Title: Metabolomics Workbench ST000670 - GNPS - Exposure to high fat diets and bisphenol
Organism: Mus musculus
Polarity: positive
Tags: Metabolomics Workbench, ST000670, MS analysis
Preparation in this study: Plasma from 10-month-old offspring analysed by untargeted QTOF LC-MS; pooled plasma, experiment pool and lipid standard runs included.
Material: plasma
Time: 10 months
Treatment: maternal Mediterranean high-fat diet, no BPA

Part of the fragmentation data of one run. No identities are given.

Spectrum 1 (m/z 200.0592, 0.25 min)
(54.9847; 3)  (56.9636; 13)  (71.9487; 13)  (98.9693; 100)  (116.9787; 57)  (134.9877; 45)  (139.9934; 16)  (152.9974; 18)  (158.0020; 34)  (159.0231; 6)  (176.0118; 18)  (176.9955; 5)  (177.0315; 21)  (195.0049; 20)  (195.0411; 26)

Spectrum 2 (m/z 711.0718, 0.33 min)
(177.0321; 14)  (179.0288; 9)  (283.0324; 11)  (285.0291; 15)  (287.0265; 4)  (336.0334; 49)  (338.0306; 100)  (340.0271; 35)  (389.0336; 5)  (391.0300; 13)  (393.0270; 7)  (442.0334; 9)  (444.0306; 34)  (446.0274; 24)  (495.0336; 3)  (497.0302; 17)  (499.0275; 16)  (658.0272; 4)

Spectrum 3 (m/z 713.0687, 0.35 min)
(177.0431; 13)  (179.0400; 14)  (283.0496; 8)  (285.0468; 21)  (287.0441; 10)  (336.0536; 29)  (338.0511; 100)  (340.0480; 81)  (342.0446; 16)  (391.0532; 14)  (393.0508; 16)  (444.0573; 29)  (446.0546; 50)  (448.0512; 20)  (497.0606; 12)  (499.0570; 29)  (501.0544; 18)  (713.0669; 22)

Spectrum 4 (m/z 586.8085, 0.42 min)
(112.8950; 27)  (136.9390; 56)  (218.9417; 32)  (234.9171; 52)  (292.8756; 100)  (294.8732; 69)  (300.9530; 30)  (308.8481; 49)  (316.9179; 35)  (332.8946; 79)  (376.9326; 19)  (390.8518; 23)  (392.9003; 41)  (458.8753; 29)  (488.8332; 98)  (529.1336; 63)  (556.8482; 29)  (586.8036; 70)

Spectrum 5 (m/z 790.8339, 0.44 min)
(136.9410; 39)  (218.9435; 60)  (234.9182; 49)  (292.8780; 77)  (300.9455; 41)  (316.9207; 100)  (332.8935; 65)  (472.8463; 39)  (480.9236; 66)  (512.8788; 66)  (546.9719; 61)  (594.8759; 66)  (644.9357; 53)  (645.3044; 62)  (652.8397; 45)  (653.1771; 56)  (730.8574; 54)  (790.8263; 74)

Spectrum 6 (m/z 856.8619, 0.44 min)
(136.9399; 29)  (218.9418; 39)  (234.9165; 48)  (300.9469; 58)  (316.9202; 80)  (332.8993; 34)  (414.8987; 50)  (472.8537; 27)  (512.8704; 57)  (554.8534; 39)  (562.9357; 37)  (578.9026; 42)  (594.8788; 83)  (610.8503; 100)  (644.9367; 50)  (652.8405; 32)  (660.9090; 38)  (790.8409; 39)

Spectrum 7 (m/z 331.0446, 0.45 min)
(56.9674; 4)  (124.0073; 3)  (136.9377; 3)  (166.9507; 9)  (217.0867; 7)  (225.0525; 14)  (231.0685; 4)  (243.0656; 22)  (261.0777; 10)  (269.0450; 6)  (278.2155; 3)  (287.0566; 27)  (294.9326; 5)  (295.0151; 56)  (295.1300; 9)  (295.1763; 8)  (305.0665; 31)  (331.0473; 100)

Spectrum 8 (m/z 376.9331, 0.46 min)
(136.9402; 33)  (160.9023; 16)  (192.1092; 17)  (243.0676; 22)  (261.0777; 20)  (278.9534; 40)  (287.0562; 25)  (294.9296; 55)  (295.0126; 30)  (305.0668; 31)  (331.0461; 100)  (331.0696; 23)  (331.1193; 20)  (331.1447; 18)  (331.1582; 23)  (331.2105; 83)  (349.0584; 16)  (376.9355; 88)

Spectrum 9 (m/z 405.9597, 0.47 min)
(105.0723; 5)  (121.0630; 5)  (122.0670; 3)  (136.9384; 4)  (232.8966; 3)  (260.0258; 4)  (267.1256; 8)  (268.1339; 5)  (302.0348; 11)  (318.9480; 6)  (323.0895; 6)  (346.0211; 100)  (360.9513; 3)  (361.9535; 8)  (376.9315; 3)  (388.1844; 51)  (389.1861; 24)  (405.9595; 90)

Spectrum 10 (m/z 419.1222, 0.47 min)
(94.9297; 4)  (138.9394; 4)  (176.8744; 10)  (178.8709; 4)  (255.1052; 4)  (302.0312; 8)  (336.9105; 3)  (337.1051; 4)  (338.9912; 4)  (346.0206; 24)  (388.1872; 10)  (389.1793; 3)  (405.1728; 6)  (405.2261; 24)  (405.9587; 20)  (406.1751; 9)  (406.2306; 19)  (419.1242; 100)

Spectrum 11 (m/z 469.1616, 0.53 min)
(337.0241; 11)  (393.0867; 19)  (393.1088; 1)  (396.1125; 2)  (406.9556; 2)  (409.1570; 3)  (449.1502; 16)  (451.1356; 2)  (452.1661; 3)  (453.1674; 55)  (466.1759; 4)  (466.2019; 2)  (466.2701; 2)  (466.3323; 2)  (469.1614; 100)

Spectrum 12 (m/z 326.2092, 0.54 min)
(59.0555; 5)  (88.1141; 6)  (154.0979; 2)  (163.0762; 50)  (183.0839; 2)  (193.1572; 3)  (211.1708; 4)  (228.1919; 15)  (239.1331; 18)  (240.1947; 3)  (266.1502; 17)  (282.1613; 2)  (309.2230; 4)  (326.2103; 100)

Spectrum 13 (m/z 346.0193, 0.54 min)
(99.0900; 5)  (115.1256; 6)  (126.9811; 3)  (140.9973; 3)  (141.1028; 3)  (143.0169; 3)  (171.0119; 4)  (239.1306; 6)  (242.0126; 3)  (258.0378; 5)  (285.9976; 3)  (302.0309; 28)  (311.2289; 4)  (326.1424; 4)  (326.2100; 50)  (328.0070; 4)  (329.0048; 4)  (346.0209; 100)

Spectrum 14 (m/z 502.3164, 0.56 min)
(88.0766; 3)  (88.1137; 60)  (119.0860; 2)  (415.2122; 3)  (437.1923; 11)  (473.2648; 43)  (502.3171; 100)

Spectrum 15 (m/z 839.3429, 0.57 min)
(425.1367; 24)  (453.1686; 100)  (473.2647; 2)  (502.3159; 15)  (839.3397; 12)

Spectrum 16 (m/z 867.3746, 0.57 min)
(451.7236; 3)  (453.1670; 100)  (454.0589; 5)  (454.2454; 5)  (454.3831; 4)  (454.4116; 3)  (454.5578; 13)  (454.7230; 5)  (454.8819; 3)  (455.0586; 2)  (867.3697; 26)

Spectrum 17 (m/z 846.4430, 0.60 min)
(119.0854; 11)  (135.0800; 4)  (281.1388; 8)  (415.2114; 100)  (432.2383; 42)  (846.4444; 25)

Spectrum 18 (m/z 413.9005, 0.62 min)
(119.0863; 13)  (147.1178; 4)  (177.1523; 7)  (187.1507; 5)  (189.1661; 5)  (215.1786; 7)  (229.1600; 6)  (229.1889; 8)  (249.1875; 9)  (301.2122; 5)  (321.2495; 7)  (357.2801; 100)  (375.2870; 5)  (397.1812; 4)  (410.1670; 15)  (410.3083; 6)  (410.3326; 17)  (410.3540; 7)

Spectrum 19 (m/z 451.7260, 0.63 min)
(133.0645; 54)  (165.0290; 23)  (228.9988; 7)  (279.1213; 35)  (281.1411; 18)  (297.1304; 60)  (321.2684; 21)  (357.2761; 84)  (375.3012; 6)  (413.9169; 9)  (414.2144; 100)  (415.2122; 92)  (431.2022; 46)  (431.2382; 6)  (431.2766; 74)  (434.1623; 6)  (435.1636; 41)  (439.9706; 9)

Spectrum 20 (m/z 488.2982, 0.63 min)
(74.0975; 31)  (119.0853; 8)  (135.0836; 3)  (279.1244; 2)  (297.1438; 5)  (414.2202; 6)  (415.2137; 14)  (415.2489; 2)  (417.3387; 2)  (431.2045; 3)  (443.2197; 4)  (446.0529; 2)  (452.1566; 1)  (452.3885; 2)  (453.1643; 1)  (453.1796; 2)  (453.2385; 1)  (488.3024; 100)

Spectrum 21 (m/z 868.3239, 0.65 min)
(453.1677; 100)  (454.1721; 98)

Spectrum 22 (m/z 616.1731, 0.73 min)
(175.1327; 3)  (233.1743; 3)  (415.2155; 4)  (437.1924; 2)  (498.1415; 2)  (502.3159; 100)  (557.1638; 12)  (599.4360; 14)  (616.1743; 90)

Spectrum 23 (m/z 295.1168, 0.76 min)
(53.0432; 4)  (127.0389; 5)  (133.0646; 100)  (133.1027; 7)  (137.0949; 5)  (151.0809; 4)  (151.1114; 5)  (161.0955; 6)  (162.0985; 4)  (204.1074; 5)  (221.1164; 4)  (222.1167; 5)  (253.1594; 5)  (259.2055; 8)  (277.1062; 5)  (277.2173; 54)  (278.1846; 7)  (295.1183; 28)

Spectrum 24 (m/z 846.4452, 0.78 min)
(119.0858; 8)  (135.0802; 2)  (281.1385; 5)  (415.2122; 100)  (432.2394; 29)  (846.4438; 13)

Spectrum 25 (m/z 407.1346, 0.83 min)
(147.1170; 1)  (158.0862; 1)  (175.0156; 9)  (227.0647; 2)  (249.1842; 3)  (257.0605; 10)  (313.1213; 51)  (334.1501; 2)  (334.2803; 2)  (347.0182; 3)  (352.2325; 1)  (361.1673; 3)  (369.1849; 26)  (369.2723; 3)  (369.2878; 3)  (389.1846; 2)  (407.1406; 100)

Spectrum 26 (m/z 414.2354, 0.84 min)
(107.0860; 2)  (117.0687; 3)  (119.0855; 100)  (129.0553; 6)  (133.0643; 11)  (135.0801; 23)  (159.1191; 3)  (199.1101; 3)  (207.1010; 4)  (217.1213; 2)  (247.1317; 3)  (263.1275; 29)  (313.1191; 17)  (369.1833; 16)  (397.2011; 77)  (407.1381; 21)  (407.1816; 11)  (414.2360; 78)

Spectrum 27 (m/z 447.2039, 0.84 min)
(119.0862; 20)  (120.0875; 9)  (133.0665; 8)  (133.0995; 6)  (134.1056; 8)  (135.0798; 13)  (165.0301; 12)  (263.1282; 25)  (313.1184; 23)  (353.1874; 17)  (369.1817; 13)  (391.1440; 9)  (397.2027; 100)  (407.1357; 9)  (414.2376; 90)  (414.3196; 12)  (430.2319; 43)  (447.2066; 81)

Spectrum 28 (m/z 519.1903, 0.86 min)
(119.0855; 10)  (135.0807; 11)  (281.1403; 13)  (415.2131; 100)  (416.2165; 5)  (437.1950; 44)  (459.1767; 9)  (460.2700; 81)  (502.2889; 5)

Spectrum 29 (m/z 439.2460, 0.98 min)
(119.0854; 7)  (261.1119; 2)  (281.1380; 3)  (303.1166; 2)  (415.2104; 16)  (432.2460; 2)  (435.7987; 2)  (437.1940; 100)

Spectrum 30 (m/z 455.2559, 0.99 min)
(59.0622; 69)  (119.0828; 4)  (195.1376; 5)  (263.1264; 19)  (279.1181; 8)  (343.1263; 21)  (343.1542; 11)  (397.2021; 31)  (399.1882; 19)  (399.2066; 28)  (415.2072; 22)  (427.2132; 7)  (437.1937; 75)  (442.2562; 100)  (442.3477; 7)  (444.2592; 99)  (444.2854; 26)  (455.2568; 98)

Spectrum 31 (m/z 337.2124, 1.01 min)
(123.0775; 8)  (133.0632; 10)  (133.0980; 2)  (187.0032; 23)  (187.1146; 7)  (236.1201; 3)  (245.2227; 5)  (252.9676; 5)  (253.2478; 8)  (277.1490; 9)  (281.2595; 3)  (295.1541; 41)  (299.1987; 4)  (299.2566; 60)  (319.2620; 12)  (337.2098; 100)

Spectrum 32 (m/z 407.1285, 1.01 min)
(133.0665; 14)  (175.0112; 5)  (263.2375; 2)  (295.1592; 46)  (299.2077; 9)  (299.2555; 42)  (309.1768; 4)  (337.2138; 100)  (361.1735; 7)

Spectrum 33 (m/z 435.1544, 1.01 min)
(119.0833; 5)  (155.1581; 2)  (295.1573; 3)  (337.2178; 9)  (337.2263; 2)  (347.0370; 3)  (351.0938; 9)  (407.1361; 35)  (407.1518; 5)  (407.1804; 100)  (407.2375; 2)  (418.2200; 7)  (435.1576; 78)

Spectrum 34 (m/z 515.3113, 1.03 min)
(59.0621; 9)  (184.0730; 24)  (415.2138; 2)  (450.2936; 11)  (460.2684; 3)  (468.3079; 100)  (515.3112; 50)

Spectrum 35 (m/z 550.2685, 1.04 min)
(105.0668; 3)  (184.0744; 9)  (468.3054; 17)  (469.0921; 3)  (471.1134; 5)  (484.1263; 2)  (492.3070; 2)  (494.2041; 3)  (498.2646; 2)  (505.2225; 7)  (505.2339; 5)  (515.3168; 38)  (527.1838; 2)  (533.3752; 2)  (544.1687; 5)  (544.1955; 4)  (544.3312; 49)  (544.3636; 100)

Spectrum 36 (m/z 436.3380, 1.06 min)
(144.0930; 2)  (149.0230; 4)  (157.1060; 2)  (221.1500; 3)  (313.2365; 10)  (315.1390; 4)  (321.2395; 9)  (321.2631; 5)  (323.2761; 4)  (337.1750; 3)  (372.2280; 3)  (372.3112; 100)  (372.3423; 5)  (401.3109; 3)

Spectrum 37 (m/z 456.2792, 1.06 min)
(59.0624; 14)  (88.1127; 16)  (119.0852; 8)  (156.1351; 11)  (263.1278; 12)  (292.1494; 5)  (321.2401; 8)  (371.1565; 7)  (372.0516; 7)  (372.3120; 100)  (401.3039; 4)  (419.3122; 10)  (421.3276; 4)  (436.1588; 45)  (436.3468; 8)  (439.2467; 4)  (439.2896; 6)  (456.2853; 65)

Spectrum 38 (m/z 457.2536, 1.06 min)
(59.0619; 24)  (88.1099; 4)  (119.0857; 25)  (133.0656; 6)  (156.1346; 9)  (161.1313; 17)  (198.9951; 3)  (261.1134; 12)  (263.1306; 9)  (313.2402; 25)  (321.2383; 13)  (355.1252; 14)  (355.2097; 14)  (372.3084; 100)  (383.2969; 18)  (436.1648; 26)  (436.1736; 12)  (440.2590; 16)

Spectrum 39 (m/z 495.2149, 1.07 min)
(104.1078; 3)  (125.0005; 4)  (184.0729; 100)  (185.0751; 9)  (311.2592; 3)  (417.2414; 2)  (476.3112; 8)  (477.3171; 5)  (492.3099; 4)  (495.2130; 11)

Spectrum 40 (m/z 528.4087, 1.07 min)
(133.0846; 4)  (177.1113; 4)  (184.0726; 57)  (185.0757; 15)  (229.2125; 2)  (371.2286; 15)  (476.3203; 5)  (477.3187; 8)  (492.3069; 3)  (494.3239; 71)  (495.2161; 19)  (495.3252; 100)  (511.3831; 11)  (528.4119; 36)

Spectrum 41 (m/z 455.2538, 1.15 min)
(59.0623; 34)  (207.1075; 7)  (208.1064; 6)  (263.1265; 2)  (264.1325; 7)  (301.1395; 8)  (313.1178; 2)  (313.1303; 2)  (339.2535; 6)  (398.2035; 57)  (398.3264; 100)  (427.1443; 9)  (427.2652; 20)  (455.2546; 15)

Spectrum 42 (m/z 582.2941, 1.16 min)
(86.0983; 1)  (162.9545; 4)  (184.0735; 1)  (343.1915; 1)  (361.2778; 1)  (437.2094; 1)  (473.2075; 3)  (481.2341; 7)  (495.3232; 1)  (502.3052; 1)  (520.3359; 7)  (523.2213; 24)  (532.2814; 12)  (532.3843; 2)  (540.3056; 9)  (540.3569; 1)  (582.2943; 100)

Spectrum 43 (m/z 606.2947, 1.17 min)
(146.9815; 2)  (385.2770; 5)  (407.2584; 6)  (523.2255; 3)  (531.2458; 61)  (547.2197; 19)  (582.2942; 11)  (590.3218; 100)  (606.2947; 99)

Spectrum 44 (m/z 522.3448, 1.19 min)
(124.9988; 2)  (184.0728; 45)  (185.0753; 19)  (186.0766; 13)  (311.2596; 1)  (457.2334; 16)  (504.3342; 4)  (512.3375; 4)  (516.3052; 30)  (522.3461; 100)

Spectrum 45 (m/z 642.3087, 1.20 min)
(104.1076; 3)  (162.9532; 3)  (337.2731; 3)  (343.1932; 5)  (479.1881; 2)  (494.3236; 8)  (499.2227; 26)  (523.2123; 2)  (526.2698; 5)  (526.3272; 2)  (544.3422; 8)  (558.2955; 100)  (582.2852; 12)  (642.3085; 62)

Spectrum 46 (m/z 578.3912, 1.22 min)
(146.9815; 3)  (184.0725; 16)  (383.2553; 6)  (494.3225; 7)  (507.2484; 68)  (520.3386; 41)  (566.3207; 100)  (578.3893; 5)

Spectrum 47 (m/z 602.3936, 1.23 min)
(184.0727; 34)  (507.2471; 16)  (520.3394; 24)  (526.3234; 4)  (544.3375; 100)  (566.3208; 27)  (578.3896; 2)  (602.3922; 10)

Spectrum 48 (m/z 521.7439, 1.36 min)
(86.0975; 4)  (104.1079; 18)  (105.1108; 5)  (124.9997; 8)  (184.0735; 100)  (185.0763; 28)  (338.2776; 3)  (502.2931; 3)  (503.3330; 38)  (504.3354; 3)  (519.6766; 4)

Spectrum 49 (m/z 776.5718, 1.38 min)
(124.9998; 7)  (133.0855; 4)  (177.1121; 2)  (184.0733; 65)  (258.1093; 2)  (526.3275; 16)  (544.3398; 27)  (591.3578; 11)  (776.5715; 100)

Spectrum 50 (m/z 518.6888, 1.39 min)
(124.9989; 3)  (146.9806; 9)  (184.0732; 47)  (313.2747; 8)  (459.2464; 24)  (465.2594; 3)  (473.2005; 6)  (490.3288; 10)  (500.3107; 3)  (508.3384; 100)

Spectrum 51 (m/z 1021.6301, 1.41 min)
(184.0731; 3)  (502.3282; 2)  (520.3401; 100)  (542.3217; 2)  (544.3398; 22)  (548.3572; 5)  (1021.6263; 49)

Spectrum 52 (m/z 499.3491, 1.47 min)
(86.0965; 1)  (87.1019; 1)  (125.0025; 3)  (126.0038; 1)  (127.0033; 1)  (184.0726; 42)  (185.0762; 26)  (186.0776; 28)  (187.0813; 8)  (315.2832; 1)  (316.2856; 1)  (328.2161; 1)  (481.3379; 5)  (482.3772; 1)  (496.3412; 1)  (497.7456; 2)  (497.7774; 1)  (499.3494; 100)

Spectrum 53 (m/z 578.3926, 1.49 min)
(104.1068; 2)  (125.0010; 3)  (184.0730; 76)  (451.1671; 2)  (459.2502; 5)  (502.3266; 5)  (518.3218; 34)  (520.3389; 89)  (552.3431; 10)  (570.3555; 100)  (578.3876; 13)

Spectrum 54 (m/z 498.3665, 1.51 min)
(86.0968; 2)  (104.1075; 3)  (124.9993; 5)  (184.0731; 100)  (185.0760; 44)  (186.0777; 36)  (480.3354; 14)

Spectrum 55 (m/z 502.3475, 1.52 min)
(184.0736; 32)  (185.0765; 15)  (186.0777; 10)  (287.2356; 2)  (291.2315; 2)  (313.2738; 6)  (330.2783; 4)  (359.2080; 3)  (361.2745; 31)  (443.2739; 14)  (480.3335; 9)  (484.2832; 16)  (485.3464; 10)  (498.3462; 100)  (502.3500; 52)

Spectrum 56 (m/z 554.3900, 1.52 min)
(184.0729; 30)  (361.2736; 3)  (478.3300; 5)  (484.2802; 2)  (496.3399; 100)  (498.3423; 2)  (502.2919; 11)  (502.3481; 7)  (554.3923; 10)

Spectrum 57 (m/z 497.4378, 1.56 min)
(86.0977; 5)  (104.1078; 19)  (105.1108; 7)  (124.9997; 8)  (184.0731; 100)  (185.0761; 44)  (258.1099; 3)  (314.2770; 7)  (420.2599; 3)  (479.3329; 53)  (495.7540; 5)

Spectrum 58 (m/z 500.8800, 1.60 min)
(124.9996; 16)  (184.0730; 100)  (313.2732; 13)  (419.2560; 3)  (478.3283; 11)  (496.3387; 6)

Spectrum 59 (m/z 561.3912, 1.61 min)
(339.2898; 1)  (356.2950; 1)  (387.2890; 33)  (475.2369; 1)  (502.2457; 1)  (510.2999; 5)  (515.3091; 6)  (515.8146; 1)  (528.3076; 32)  (528.3758; 2)  (534.2724; 1)  (561.3954; 100)

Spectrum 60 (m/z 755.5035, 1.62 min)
(104.1069; 5)  (184.0737; 10)  (313.2675; 3)  (459.2480; 13)  (460.2538; 8)  (478.3323; 6)  (479.3315; 3)  (485.7757; 3)  (496.3385; 71)  (497.3415; 29)  (498.3426; 3)  (515.3121; 15)  (518.3188; 68)  (519.3239; 34)  (520.3223; 2)  (577.3682; 21)  (599.4312; 3)  (665.4224; 100)

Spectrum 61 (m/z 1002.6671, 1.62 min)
(184.0727; 4)  (459.2449; 8)  (460.2461; 2)  (478.3265; 3)  (496.3385; 40)  (497.3419; 12)  (515.3118; 11)  (515.8148; 3)  (518.3209; 34)  (519.3243; 9)  (665.4230; 6)  (755.4865; 2)  (991.6704; 100)  (992.6690; 47)  (993.6915; 3)  (1002.6634; 9)

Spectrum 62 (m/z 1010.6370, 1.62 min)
(459.2543; 4)  (478.3328; 5)  (485.7759; 4)  (496.3388; 36)  (497.3428; 6)  (515.3125; 36)  (515.8132; 10)  (518.3221; 21)  (519.3256; 5)  (534.2946; 5)  (599.4436; 4)  (755.4925; 7)  (927.5142; 4)  (991.6714; 100)  (992.6708; 37)  (1002.6609; 31)  (1003.1595; 29)  (1010.6462; 32)

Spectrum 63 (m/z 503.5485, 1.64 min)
(184.0723; 11)  (185.0746; 6)  (186.0773; 9)  (187.0791; 2)  (481.3338; 10)  (496.3363; 6)  (498.3498; 2)  (499.3477; 100)

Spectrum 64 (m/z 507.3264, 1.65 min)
(104.1077; 9)  (184.0719; 20)  (185.0747; 3)  (186.0774; 3)  (313.2732; 3)  (419.2573; 3)  (444.2720; 4)  (459.2452; 18)  (478.3292; 13)  (479.3339; 4)  (480.2919; 3)  (481.3363; 15)  (496.3367; 69)  (497.3418; 8)  (498.3471; 3)  (499.3486; 100)  (503.3510; 8)  (507.3298; 3)

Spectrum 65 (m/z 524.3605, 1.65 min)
(124.9996; 2)  (177.1095; 1)  (184.0728; 43)  (185.0756; 17)  (186.0774; 11)  (327.2011; 11)  (495.3901; 2)  (496.3385; 1)  (506.3493; 4)  (512.4152; 21)  (518.3234; 1)  (524.3610; 100)

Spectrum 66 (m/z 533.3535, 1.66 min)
(184.0724; 29)  (185.0759; 11)  (186.0767; 7)  (506.3514; 5)  (512.4191; 3)  (524.3604; 100)

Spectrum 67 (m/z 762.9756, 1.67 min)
(104.1070; 4)  (184.0730; 32)  (478.3286; 3)  (496.3390; 2)  (552.3436; 15)  (570.3546; 100)  (762.9824; 13)

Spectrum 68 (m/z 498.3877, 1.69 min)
(86.0972; 4)  (104.1076; 24)  (105.1104; 9)  (124.9992; 6)  (184.0731; 100)  (185.0760; 45)  (186.0772; 33)  (315.2794; 5)  (480.3345; 57)  (496.7557; 5)

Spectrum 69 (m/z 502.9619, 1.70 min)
(124.9993; 4)  (184.0729; 30)  (185.0765; 14)  (186.0773; 11)  (315.2779; 3)  (443.2704; 3)  (444.2776; 3)  (480.3333; 17)  (498.3448; 100)

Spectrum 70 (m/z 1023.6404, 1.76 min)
(478.3298; 3)  (496.3399; 55)  (544.3386; 2)  (991.6738; 100)

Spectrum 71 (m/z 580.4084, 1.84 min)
(184.0728; 21)  (504.3440; 5)  (522.3556; 100)  (554.3613; 4)  (560.3107; 4)  (572.3718; 53)  (580.4070; 9)

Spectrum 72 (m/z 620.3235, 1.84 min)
(184.0730; 17)  (504.2770; 3)  (504.3453; 8)  (522.3557; 100)  (554.3608; 2)  (560.3019; 7)  (572.3723; 19)  (580.3555; 3)  (580.4020; 7)  (620.3240; 39)

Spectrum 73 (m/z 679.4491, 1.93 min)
(459.2809; 8)  (460.2839; 14)  (614.4877; 3)  (619.1857; 2)  (642.4814; 3)  (659.3743; 3)  (659.5140; 100)

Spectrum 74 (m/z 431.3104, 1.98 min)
(151.0766; 6)  (163.0732; 7)  (165.0905; 10)  (177.0926; 8)  (177.1281; 4)  (179.1048; 4)  (191.1072; 5)  (201.1285; 4)  (205.1195; 4)  (215.1424; 4)  (233.1530; 4)  (251.1672; 4)  (279.1997; 4)  (321.2395; 5)  (373.3138; 6)  (391.3249; 6)  (409.3325; 50)  (431.3139; 100)
